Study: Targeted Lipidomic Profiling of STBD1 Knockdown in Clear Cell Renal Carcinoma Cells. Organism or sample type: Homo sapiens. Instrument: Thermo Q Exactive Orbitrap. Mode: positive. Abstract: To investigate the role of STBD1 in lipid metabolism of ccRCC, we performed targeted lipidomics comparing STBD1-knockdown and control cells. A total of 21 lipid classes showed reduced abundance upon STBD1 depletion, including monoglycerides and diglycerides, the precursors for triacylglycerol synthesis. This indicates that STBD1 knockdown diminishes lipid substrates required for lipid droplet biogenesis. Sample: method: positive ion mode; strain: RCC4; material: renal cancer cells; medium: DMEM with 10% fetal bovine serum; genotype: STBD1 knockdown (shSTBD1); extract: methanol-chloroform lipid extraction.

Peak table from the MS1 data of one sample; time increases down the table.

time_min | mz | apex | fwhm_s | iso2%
9.21 | 825.6470 | 1.3e5 | 6 | -
9.21 | 1612.0873 | 1.3e5 | 9 | -
9.21 | 1499.1171 | 1.3e5 | 6 | -
9.21 | 361.2735 | 1.3e5 | 9 | -
9.21 | 767.6286 | 1.1e5 | 16 | -
9.21 | 1477.1331 | 1.1e5 | 6 | -
9.21 | 311.2213 | 7.0e4 | 21 | -
9.21 | 1634.0669 | 6.6e4 | 6 | -
9.21 | 1540.0884 | 5.8e4 | 14 | -
9.21 | 377.3262 | 5.1e4 | 17 | -
9.21 | 227.1274 | 4.4e4 | 20 | -
9.21 | 226.1798 | 4.3e4 | 20 | -
9.23 | 768.4952 | 4.7e5 | 8 | -
9.23 | 459.3024 | 2.9e5 | 5 | -
9.23 | 842.6039 | 2.1e5 | 13 | -
9.23 | 406.3291 | 1.3e5 | 26 | -
9.23 | 872.5565 | 1.2e5 | 8 | -
9.23 | 696.4942 | 1.1e5 | 9 | -
9.23 | 554.5872 | 1.0e5 | 20 | -
9.23 | 836.4793 | 8.9e4 | 9 | -
9.23 | 789.8033 | 7.6e4 | 25 | -
9.23 | 540.4474 | 4.6e4 | 19 | -
9.23 | 243.1226 | 4.3e4 | 16 | -
9.26 | 820.5828 | 3.7e5 | 16 | -
9.26 | 538.5923 | 2.2e5 | 6 | -
9.26 | 643.5658 | 1.9e5 | 6 | -
9.26 | 1474.0649 | 1.7e5 | 8 | -
9.26 | 790.5356 | 1.4e5 | 6 | -
9.26 | 383.3307 | 1.2e5 | 29 | -
9.26 | 920.6232 | 1.0e5 | 6 | -
9.26 | 851.6643 | 8.7e4 | 16 | -
9.26 | 841.5814 | 8.2e4 | 11 | -
9.26 | 763.5445 | 7.4e4 | 14 | -
9.26 | 925.5761 | 7.0e4 | 6 | -
9.26 | 864.5719 | 6.9e4 | 14 | -
9.26 | 313.2370 | 5.7e4 | 17 | -
9.26 | 277.2161 | 4.5e4 | 16 | -
9.26 | 924.5706 | 4.4e4 | 8 | -
9.26 | 708.5445 | 4.3e4 | 17 | -
9.26 | 516.3322 | 4.1e4 | 16 | -
9.26 | 318.3000 | 3.3e4 | 9 | -
9.26 | 215.1274 | 3.3e4 | 20 | -
9.29 | 890.6566 | 3.3e5 | 6 | -
9.29 | 794.5088 | 3.3e5 | 9 | -
9.29 | 522.5976 | 3.2e5 | 6 | -
9.29 | 609.5250 | 1.3e5 | 8 | -
9.29 | 852.6673 | 7.7e4 | 6 | -
9.29 | 862.4952 | 7.6e4 | 6 | -
9.29 | 352.1081 | 7.6e4 | 24 | -
9.29 | 424.3633 | 7.0e4 | 22 | -
9.29 | 614.4842 | 5.9e4 | 22 | -
9.31 | 265.2159 | 5.7e4 | 19 | -
9.31 | 283.1749 | 4.5e4 | 22 | -
9.31 | 239.2002 | 2.9e4 | 17 | -
9.34 | 757.0536 | 2.1e5 | 6 | -
9.34 | 1528.0676 | 1.3e5 | 5 | 46
9.34 | 592.5669 | 1.1e5 | 6 | -
9.34 | 874.5755 | 9.9e4 | 6 | -
9.34 | 1507.0875 | 9.5e4 | 6 | -
9.34 | 781.5934 | 5.6e4 | 8 | -
9.37 | 891.5965 | 3.1e5 | 8 | -
9.37 | 908.6232 | 2.6e5 | 8 | -
9.37 | 764.5432 | 2.2e5 | 12 | -
9.37 | 913.5779 | 1.8e5 | 6 | -
9.37 | 468.3897 | 7.3e4 | 16 | -
9.39 | 704.5582 | 5.9e5 | 12 | -
9.39 | 884.6146 | 4.1e5 | 8 | -
9.39 | 1149.3493 | 4.0e5 | 8 | -
9.39 | 770.5635 | 3.1e5 | 5 | -
9.39 | 1469.1332 | 2.5e5 | 6 | -
9.39 | 806.6053 | 2.4e5 | 12 | -
9.39 | 841.5286 | 2.3e5 | 6 | -
9.39 | 391.2840 | 1.0e5 | 28 | -
9.44 | 812.5425 | 6.6e5 | 15 | -
9.44 | 1162.3553 | 6.5e5 | 8 | -
9.44 | 730.5741 | 6.5e5 | 9 | -
9.44 | 1622.2114 | 3.9e5 | 14 | -
9.44 | 1542.6480 | 3.8e5 | 9 | -
9.44 | 1504.1659 | 2.5e5 | 6 | -
9.44 | 1486.1183 | 2.3e5 | 8 | -
9.44 | 1460.1032 | 1.6e5 | 8 | -
9.47 | 1512.1376 | 6.0e5 | 5 | -
9.47 | 1550.1309 | 5.8e5 | 11 | -
9.47 | 761.6809 | 4.7e5 | 6 | -
9.47 | 1574.1160 | 2.9e5 | 9 | -
9.47 | 399.7699 | 1.8e5 | 9 | -
9.49 | 1556.1560 | 6.1e5 | 6 | -
9.52 | 778.5709 | 4.7e5 | 9 | -
9.52 | 799.5444 | 4.7e5 | 21 | -
9.52 | 817.5778 | 2.8e5 | 12 | -
9.54 | 1320.0815 | 5.9e5 | 6 | -
9.54 | 786.5041 | 5.1e5 | 9 | -
9.54 | 1175.3653 | 5.0e5 | 9 | -
9.54 | 786.6985 | 4.7e5 | 9 | -
9.54 | 264.2681 | 4.5e5 | 4 | -
9.54 | 1579.1503 | 3.6e5 | 6 | -
9.57 | 832.5845 | 6.3e5 | 15 | -
9.57 | 1347.1020 | 4.3e5 | 6 | -
9.57 | 502.4984 | 4.0e5 | 7 | -
9.57 | 824.6176 | 3.5e5 | 18 | -
9.57 | 1577.1518 | 2.4e5 | 18 | -
9.57 | 839.6271 | 2.2e5 | 25 | -
9.59 | 816.6109 | 5.5e5 | 9 | -
9.59 | 1536.1386 | 4.1e5 | 12 | -
9.59 | 551.5875 | 3.1e5 | 6 | -
9.59 | 1510.1209 | 2.7e5 | 6 | -
9.59 | 804.5777 | 2.7e5 | 12 | -
9.59 | 1202.3866 | 2.4e5 | 8 | -
9.59 | 859.6005 | 2.3e5 | 12 | -
9.59 | 409.4027 | 1.7e5 | 8 | -
9.59 | 1533.1077 | 1.7e5 | 8 | -
9.62 | 1189.3768 | 4.1e5 | 12 | -
9.62 | 772.5244 | 3.9e5 | 9 | -
9.62 | 738.5427 | 3.7e5 | 8 | -
9.62 | 809.0841 | 3.4e5 | 12 | -
9.67 | 796.0775 | 5.2e5 | 15 | -
9.67 | 692.5232 | 4.6e5 | 8 | -
9.67 | 884.6147 | 1.4e5 | 25 | -
9.67 | 944.5584 | 1.3e5 | 6 | -
9.67 | 841.5278 | 9.5e4 | 6 | -
9.67 | 283.2267 | 7.4e4 | 26 | -
9.69 | 824.5579 | 6.7e5 | 18 | -
9.69 | 710.5931 | 6.4e5 | 8 | -
9.69 | 1536.1846 | 4.0e5 | 6 | -
9.69 | 866.5422 | 2.5e5 | 9 | -
9.69 | 867.5438 | 2.5e5 | 11 | -
9.69 | 520.5814 | 2.1e5 | 6 | -
9.69 | 619.5661 | 1.6e5 | 6 | -
9.69 | 893.5599 | 1.5e5 | 8 | -
9.69 | 780.5511 | 7.8e4 | 8 | -
9.69 | 277.2161 | 4.2e4 | 28 | -
9.72 | 820.6457 | 4.8e5 | 14 | -
9.72 | 820.5834 | 4.6e5 | 9 | 24
9.72 | 546.5250 | 3.4e5 | 6 | -
9.72 | 782.6017 | 2.5e5 | 9 | -
9.72 | 564.5356 | 2.4e5 | 6 | -
9.72 | 842.6270 | 1.9e5 | 11 | -
9.72 | 707.5441 | 9.6e4 | 8 | -
9.72 | 838.5585 | 7.3e4 | 6 | -
9.72 | 271.2266 | 5.7e4 | 9 | -
9.75 | 797.6246 | 5.1e5 | 22 | -
9.75 | 762.5020 | 3.3e5 | 6 | -
9.75 | 748.5271 | 2.7e5 | 9 | -
9.75 | 1548.0968 | 2.0e5 | 8 | 79
9.75 | 840.5882 | 1.7e5 | 9 | -
9.75 | 1478.1171 | 1.5e5 | 9 | -
9.75 | 554.5875 | 1.2e5 | 36 | -
9.75 | 703.5752 | 1.1e5 | 17 | -
9.75 | 352.1081 | 6.3e4 | 8 | -
9.77 | 758.6063 | 5.1e5 | 19 | -
9.77 | 1526.1156 | 4.2e5 | 12 | 48
9.77 | 688.5283 | 3.9e5 | 8 | -
9.77 | 755.6048 | 3.6e5 | 6 | -
9.77 | 888.6488 | 2.7e5 | 11 | -
9.77 | 1500.0998 | 1.9e5 | 6 | -
9.77 | 657.5815 | 1.4e5 | 6 | -
9.77 | 1524.0923 | 7.0e4 | 11 | -
9.80 | 809.6508 | 3.2e5 | 8 | -
9.80 | 1504.1327 | 3.1e5 | 9 | 42
9.80 | 1462.0875 | 2.2e5 | 5 | -
9.80 | 819.2877 | 1.3e5 | 6 | -
9.80 | 817.7976 | 7.0e4 | 12 | -
9.80 | 341.2321 | 6.0e4 | 25 | -
9.82 | 1325.9026 | 5.6e5 | 6 | -
9.82 | 1348.8887 | 5.5e5 | 5 | -
9.82 | 706.4964 | 5.3e5 | 8 | -
9.82 | 627.5360 | 4.4e5 | 6 | -
9.82 | 1530.1504 | 3.6e5 | 8 | 42
9.82 | 726.4639 | 2.1e5 | 8 | -
9.82 | 727.4662 | 1.6e5 | 6 | -
9.82 | 1485.0733 | 1.4e5 | 9 | -
9.82 | 775.5457 | 1.1e5 | 12 | -
9.82 | 239.1485 | 7.4e4 | 12 | -
9.85 | 1440.8961 | 4.4e5 | 8 | -
9.85 | 531.4987 | 4.4e5 | 8 | -
9.85 | 778.5900 | 4.3e5 | 6 | -
9.85 | 1534.0822 | 4.1e5 | 7 | 68
9.85 | 1462.8775 | 4.0e5 | 6 | 41
9.85 | 663.3959 | 3.8e5 | 6 | -
9.85 | 799.7872 | 3.0e5 | 9 | -
9.85 | 764.5028 | 2.6e5 | 11 | -
9.85 | 638.6097 | 2.1e5 | 5 | -
9.85 | 714.5431 | 1.7e5 | 11 | -
9.85 | 1496.1009 | 1.5e5 | 7 | -
9.85 | 283.1902 | 8.1e4 | 23 | -
9.85 | 424.3630 | 7.1e4 | 23 | -
9.88 | 1510.0832 | 4.1e5 | 7 | -
9.88 | 1553.1364 | 3.4e5 | 11 | 66
9.88 | 816.5501 | 3.0e5 | 8 | -
9.88 | 759.6096 | 2.5e5 | 20 | -
9.88 | 782.5090 | 1.8e5 | 9 | -
9.88 | 845.6764 | 1.7e5 | 9 | -
9.88 | 1533.0665 | 1.6e5 | 6 | -
9.88 | 755.6190 | 1.1e5 | 23 | -
9.88 | 806.5696 | 9.7e4 | 23 | -
9.88 | 1246.8252 | 8.3e4 | 6 | -
9.88 | 339.2892 | 6.6e4 | 22 | -
9.90 | 1285.8134 | 6.6e5 | 6 | 37
9.90 | 788.5178 | 5.2e5 | 12 | -
9.90 | 630.6192 | 2.7e5 | 8 | -
9.90 | 792.6703 | 1.8e5 | 5 | -
9.90 | 850.6310 | 1.3e5 | 23 | -
9.90 | 1574.1113 | 1.3e5 | 16 | -
9.90 | 729.5588 | 1.0e5 | 19 | -
9.90 | 1123.9021 | 8.1e4 | 5 | -
9.93 | 856.5057 | 1.2e5 | 12 | -
9.93 | 876.6483 | 6.8e4 | 19 | -
9.93 | 809.0851 | 5.3e4 | 9 | -
9.93 | 269.2473 | 4.6e4 | 27 | -
9.93 | 846.5988 | 3.4e4 | 6 | -
9.96 | 842.6034 | 6.6e5 | 11 | -
9.96 | 1237.8159 | 3.5e5 | 6 | 24
9.96 | 1259.7980 | 2.4e5 | 6 | -
9.96 | 537.5359 | 1.5e5 | 6 | -
9.96 | 866.5421 | 6.3e4 | 14 | -
9.96 | 885.6192 | 5.5e4 | 16 | -
9.96 | 834.5254 | 4.6e4 | 17 | -
9.98 | 1102.0458 | 5.6e5 | 6 | -
9.98 | 584.5735 | 2.3e5 | 6 | -
9.98 | 764.6396 | 2.2e5 | 8 | 27
9.98 | 406.3293 | 2.1e5 | 30 | -
9.98 | 750.5914 | 2.1e5 | 11 | -
9.98 | 578.4916 | 1.9e5 | 6 | -
9.98 | 522.5247 | 1.8e5 | 6 | -
9.98 | 846.6358 | 1.5e5 | 17 | -
9.98 | 877.5747 | 1.0e5 | 14 | -
9.98 | 690.5441 | 1.0e5 | 9 | -
9.98 | 851.5584 | 7.3e4 | 22 | -
9.98 | 288.9219 | 5.5e4 | 37 | -
9.98 | 924.4932 | 4.8e4 | 9 | -
9.98 | 215.1278 | 3.5e4 | 20 | -
9.98 | 239.1638 | 3.5e4 | 13 | -
10.01 | 771.5716 | 4.0e5 | 12 | -
10.01 | 1466.9101 | 1.8e5 | 8 | -
10.01 | 590.5492 | 1.7e5 | 6 | -
10.01 | 1488.8914 | 1.6e5 | 6 | -
10.01 | 867.5461 | 7.4e4 | 14 | -
10.01 | 1521.1082 | 6.5e4 | 6 | -
10.01 | 893.5610 | 5.9e4 | 23 | -
10.01 | 840.5270 | 5.8e4 | 19 | -
10.01 | 284.2946 | 3.8e4 | 9 | -
10.01 | 270.2425 | 3.0e4 | 11 | -
10.03 | 804.5777 | 1.4e5 | 15 | -
10.03 | 490.4984 | 9.5e4 | 6 | -
10.03 | 888.5112 | 8.0e4 | 8 | -
10.03 | 838.5599 | 5.4e4 | 6 | -
10.06 | 820.5240 | 3.6e5 | 9 | -
10.06 | 861.6184 | 1.6e5 | 19 | -
10.06 | 813.5579 | 1.1e5 | 15 | -
10.06 | 854.5421 | 1.1e5 | 11 | -
10.06 | 635.5407 | 9.2e4 | 6 | -
10.06 | 1580.1027 | 6.1e4 | 8 | -
10.06 | 802.5818 | 5.6e4 | 14 | -
10.06 | 229.1433 | 5.3e4 | 69 | -
10.06 | 832.6572 | 5.0e4 | 16 | -
10.06 | 243.1228 | 4.0e4 | 17 | -
10.06 | 250.1780 | 2.6e4 | 20 | -
10.08 | 726.5433 | 6.1e5 | 8 | -
10.08 | 864.5708 | 2.9e5 | 12 | 14
10.08 | 816.5874 | 2.4e5 | 12 | -
10.08 | 902.5869 | 1.3e5 | 12 | -
10.08 | 834.5615 | 9.0e4 | 12 | -
10.08 | 754.7278 | 8.4e4 | 15 | -
10.08 | 881.5625 | 8.4e4 | 14 | -
10.08 | 748.5274 | 8.1e4 | 8 | -
10.08 | 776.7723 | 6.5e4 | 8 | -
10.08 | 228.1957 | 5.2e4 | 42 | -
10.08 | 338.0925 | 4.6e4 | 37 | -
10.08 | 770.5110 | 4.3e4 | 9 | -
10.11 | 844.6156 | 3.4e5 | 42 | -
10.11 | 538.5929 | 2.1e5 | 8 | -
10.11 | 605.6348 | 1.8e5 | 8 | -
10.11 | 640.6243 | 1.7e5 | 8 | -
10.11 | 770.0812 | 6.5e4 | 6 | -
10.11 | 421.4015 | 6.5e4 | 6 | -
10.11 | 255.2317 | 5.4e4 | 42 | -
10.11 | 928.6027 | 5.1e4 | 6 | -
10.11 | 330.2638 | 4.0e4 | 11 | -
10.11 | 932.5587 | 3.2e4 | 11 | -
10.11 | 249.1847 | 3.2e4 | 9 | -
10.11 | 797.6565 | 3.0e4 | 9 | -
10.14 | 730.6197 | 5.2e5 | 6 | -
10.14 | 792.5888 | 5.2e5 | 22 | -
10.14 | 860.6155 | 3.0e5 | 17 | -
10.14 | 508.5819 | 2.1e5 | 6 | -
10.14 | 890.5865 | 1.6e5 | 13 | -
10.14 | 209.1535 | 3.6e4 | 22 | -
10.16 | 534.5250 | 4.8e5 | 6 | -
10.16 | 552.5356 | 3.4e5 | 6 | -
10.16 | 848.6534 | 3.3e5 | 19 | -
10.16 | 1468.9256 | 2.8e5 | 6 | 38
10.16 | 663.4951 | 2.4e5 | 6 | -
10.16 | 1490.9088 | 2.3e5 | 6 | -
10.16 | 607.5665 | 2.1e5 | 8 | -
10.16 | 810.5593 | 2.0e5 | 11 | -
10.16 | 828.6325 | 1.7e5 | 8 | -
10.16 | 658.5408 | 1.6e5 | 6 | -
10.16 | 870.6346 | 9.0e4 | 13 | -
10.16 | 437.1938 | 5.9e4 | 42 | -
10.16 | 839.5758 | 5.0e4 | 8 | -
10.16 | 318.3002 | 4.4e4 | 16 | -
10.16 | 226.9513 | 3.6e4 | 23 | -
10.16 | 555.5911 | 3.6e4 | 20 | -
10.16 | 571.4615 | 2.6e4 | 8 | -
10.19 | 633.5822 | 5.0e5 | 9 | -
10.19 | 758.5432 | 1.9e5 | 13 | -
10.19 | 820.5854 | 1.7e5 | 8 | -
10.19 | 715.7196 | 1.4e5 | 8 | -
10.19 | 910.6370 | 1.4e5 | 6 | -
10.19 | 893.6115 | 1.3e5 | 8 | -
10.19 | 915.5937 | 1.3e5 | 8 | -
10.19 | 1543.1908 | 4.8e4 | 9 | -
10.19 | 679.4707 | 4.4e4 | 8 | -
10.19 | 878.5468 | 3.0e4 | 9 | -
10.21 | 540.5356 | 4.5e5 | 8 | -
10.21 | 562.5175 | 2.2e5 | 6 | -
10.21 | 822.5399 | 1.7e5 | 14 | -
10.21 | 1442.9111 | 9.1e4 | 8 | -
10.21 | 785.6253 | 6.6e4 | 16 | -
10.21 | 1488.1694 | 5.5e4 | 9 | -
10.21 | 658.5104 | 5.2e4 | 20 | -
10.21 | 783.0866 | 5.1e4 | 13 | -
10.21 | 774.0559 | 4.6e4 | 9 | -
10.21 | 1467.1944 | 4.6e4 | 11 | -
10.24 | 836.5759 | 5.0e5 | 11 | -
10.24 | 804.5917 | 3.2e5 | 8 | -
10.24 | 1265.8476 | 2.1e5 | 8 | -
10.24 | 1287.8288 | 1.6e5 | 6 | 30
10.24 | 689.5116 | 1.5e5 | 8 | -
10.24 | 1514.1871 | 1.1e5 | 8 | 51
10.24 | 684.5567 | 1.1e5 | 6 | -
10.24 | 812.6979 | 9.5e4 | 8 | -
10.24 | 650.6452 | 9.2e4 | 8 | -
10.24 | 811.6691 | 5.2e4 | 11 | -
10.24 | 972.5506 | 4.8e4 | 9 | -
10.24 | 1141.3844 | 3.8e4 | 6 | -
10.24 | 275.2772 | 3.7e4 | 17 | -
10.24 | 644.4943 | 3.2e4 | 13 | -
10.27 | 784.5599 | 4.8e5 | 13 | 27
10.27 | 676.5280 | 4.1e5 | 9 | -
10.27 | 1154.7551 | 2.0e5 | 12 | 22
10.27 | 1132.7724 | 1.4e5 | 6 | -
10.27 | 826.5457 | 1.2e5 | 11 | 51
10.27 | 769.0903 | 9.2e4 | 9 | -
10.27 | 698.5090 | 7.7e4 | 8 | -
10.27 | 1492.2022 | 6.0e4 | 13 | -
10.27 | 1568.1323 | 5.6e4 | 20 | -
10.27 | 452.4829 | 5.6e4 | 6 | -
10.29 | 746.6770 | 1.8e5 | 9 | -
10.29 | 784.6223 | 1.2e5 | 19 | -
10.29 | 904.5627 | 9.5e4 | 8 | -
10.29 | 489.9451 | 9.0e4 | 38 | -
10.29 | 1239.8300 | 8.0e4 | 6 | -
10.29 | 425.1976 | 5.2e4 | 33 | -
10.29 | 863.5953 | 4.8e4 | 22 | -
10.32 | 792.5524 | 2.7e5 | 9 | -
10.32 | 845.6190 | 2.0e5 | 42 | -
10.32 | 814.5335 | 9.8e4 | 9 | -
10.32 | 629.5501 | 7.3e4 | 9 | -
10.32 | 1128.7393 | 6.3e4 | 17 | -
10.32 | 776.5167 | 5.9e4 | 9 | -
10.32 | 454.2322 | 4.1e4 | 37 | -
10.32 | 978.8827 | 3.9e4 | 14 | -
10.34 | 754.5353 | 1.9e5 | 9 | -
10.34 | 814.4954 | 1.2e5 | 12 | -
10.34 | 1492.1070 | 1.1e5 | 6 | 71
10.34 | 1470.1217 | 9.4e4 | 9 | -
10.34 | 1448.1408 | 9.0e4 | 8 | -
10.34 | 1472.1232 | 7.6e4 | 6 | -
10.34 | 591.5354 | 7.3e4 | 11 | -
10.34 | 1448.0459 | 6.2e4 | 6 | -
10.34 | 1518.1156 | 5.7e4 | 9 | -
10.34 | 536.5771 | 5.5e4 | 9 | -
10.34 | 882.4852 | 3.9e4 | 11 | -
10.37 | 746.5124 | 4.1e5 | 11 | -
10.37 | 826.6323 | 3.8e5 | 12 | -
10.37 | 561.5248 | 3.5e5 | 9 | -
10.37 | 480.3088 | 2.4e5 | 8 | -
10.37 | 462.2981 | 2.1e5 | 9 | -
10.37 | 1404.0818 | 2.0e5 | 8 | -
10.37 | 1476.0748 | 1.9e5 | 6 | 41
10.37 | 611.5407 | 1.9e5 | 8 | -
10.37 | 862.6320 | 1.8e5 | 9 | -
10.37 | 339.2893 | 1.7e5 | 8 | -
10.37 | 364.2609 | 1.5e5 | 8 | -
10.37 | 803.6638 | 1.4e5 | 8 | -
10.37 | 1426.0603 | 1.4e5 | 6 | -
10.37 | 733.5936 | 1.3e5 | 28 | -
10.37 | 888.6441 | 1.3e5 | 16 | -
10.37 | 1498.1526 | 1.0e5 | 8 | -
10.37 | 1454.9099 | 1.0e5 | 6 | -
10.37 | 740.4963 | 7.3e4 | 9 | -
10.37 | 790.8068 | 7.2e4 | 36 | -
10.37 | 1542.1161 | 6.8e4 | 12 | 77
10.37 | 789.6503 | 5.8e4 | 6 | -
10.37 | 729.4257 | 5.2e4 | 6 | -
10.37 | 808.4791 | 5.1e4 | 14 | -
10.37 | 226.1800 | 4.7e4 | 34 | -
10.37 | 1510.1159 | 4.4e4 | 17 | -
10.37 | 794.9460 | 4.3e4 | 6 | -
